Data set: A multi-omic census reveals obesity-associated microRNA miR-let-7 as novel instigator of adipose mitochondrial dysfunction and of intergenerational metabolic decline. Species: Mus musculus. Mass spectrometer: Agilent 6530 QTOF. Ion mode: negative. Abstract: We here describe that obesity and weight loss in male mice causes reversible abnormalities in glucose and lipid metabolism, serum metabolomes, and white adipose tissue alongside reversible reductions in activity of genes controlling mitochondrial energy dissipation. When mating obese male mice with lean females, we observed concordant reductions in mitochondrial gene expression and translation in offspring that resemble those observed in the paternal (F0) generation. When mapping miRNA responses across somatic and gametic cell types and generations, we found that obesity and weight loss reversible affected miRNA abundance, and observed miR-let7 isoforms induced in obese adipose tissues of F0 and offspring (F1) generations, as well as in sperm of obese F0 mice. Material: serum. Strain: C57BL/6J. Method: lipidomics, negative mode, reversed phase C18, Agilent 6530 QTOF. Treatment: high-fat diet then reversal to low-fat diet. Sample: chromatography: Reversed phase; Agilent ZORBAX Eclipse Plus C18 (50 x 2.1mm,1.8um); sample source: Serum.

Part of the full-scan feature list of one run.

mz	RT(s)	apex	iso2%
694.630	449	3.5e3	-
698.628	450	1.5e4	-
638.607	450	9.0e3	15
752.601	450	5.7e3	-
674.584	450	5.8e3	40
682.578	451	3.9e3	-
758.603	451	7.4e3	14
723.561	451	4.8e3	-
704.617	452	2.4e4	17
707.597	452	4.4e3	-
644.589	452	3.9e3	-
680.586	452	8.3e3	-
666.604	455	1.4e4	-
664.623	455	1.1e4	-
700.603	455	7.8e3	49
724.644	455	1.8e4	16
778.616	455	8.2e3	15
642.557	455	4.1e3	-
727.624	456	4.1e3	-
668.585	458	4.6e3	-
692.618	459	1.4e4	-
870.702	460	3.0e4	19
900.712	460	4.5e3	29
810.681	460	4.0e4	18
846.657	460	1.4e4	49
952.705	460	9.6e3	22
924.674	461	1.1e4	20
873.684	461	7.9e3	19
970.666	461	4.1e3	30
984.741	463	4.4e3	-
766.616	469	3.8e3	-
712.643	470	1.3e4	15
688.599	470	4.4e3	42
529.461	471	3.1e5	7
652.623	471	7.3e3	-
986.757	471	3.7e3	31
1010.757	471	3.5e3	-
680.618	473	2.0e5	-
656.573	473	4.3e4	42
620.597	473	2.2e4	11
734.590	473	1.2e4	-
666.602	473	6.1e3	-
711.626	475	4.5e3	-
710.621	476	1.2e4	-
706.634	477	1.7e5	13
682.597	477	5.0e4	46
646.612	478	2.3e4	13
709.615	478	2.2e4	-
736.643	478	7.5e3	-
760.606	478	1.5e4	18
527.445	483	4.6e4	-
726.659	489	1.7e4	19
666.637	489	1.0e4	16
702.614	489	6.4e3	45
780.632	489	6.0e3	-
729.637	490	4.1e3	17
709.641	490	4.5e3	-
752.674	490	3.9e3	-
696.643	491	7.4e3	-
670.589	492	1.3e4	49
1012.773	492	4.3e3	-
694.633	493	4.3e4	-
634.612	493	5.7e3	12
697.617	493	7.1e3	15
748.605	494	5.5e3	-
988.773	494	3.8e3	-
736.680	502	3.8e3	-
711.655	506	5.5e3	-
684.604	511	2.7e4	43
648.627	511	1.1e4	13
708.649	512	9.1e4	15
711.632	512	1.4e4	12
762.621	512	1.1e4	15
738.662	512	4.8e3	-
724.679	522	4.2e3	24
722.665	524	3.8e3	-
754.690	525	3.7e3	31
155.003	527	3.6e3	-
738.696	539	5.3e3	23
218.005	571	4.8e3	-
456.995	608	3.5e3	-
538.998	619	3.8e3	-
265.147	674	5.2e3	-
277.183	677	4.1e3	-
305.214	678	5.8e3	-
287.993	735	3.6e3	-
305.215	741	3.9e3	-
403.003	752	3.8e3	-
305.215	759	4.3e3	-
288.011	764	3.7e3	-
288.011	795	4.8e3	-
288.013	808	4.9e3	-
288.011	819	5.8e3	-
288.011	849	5.6e3	-
447.017	849	3.5e3	-
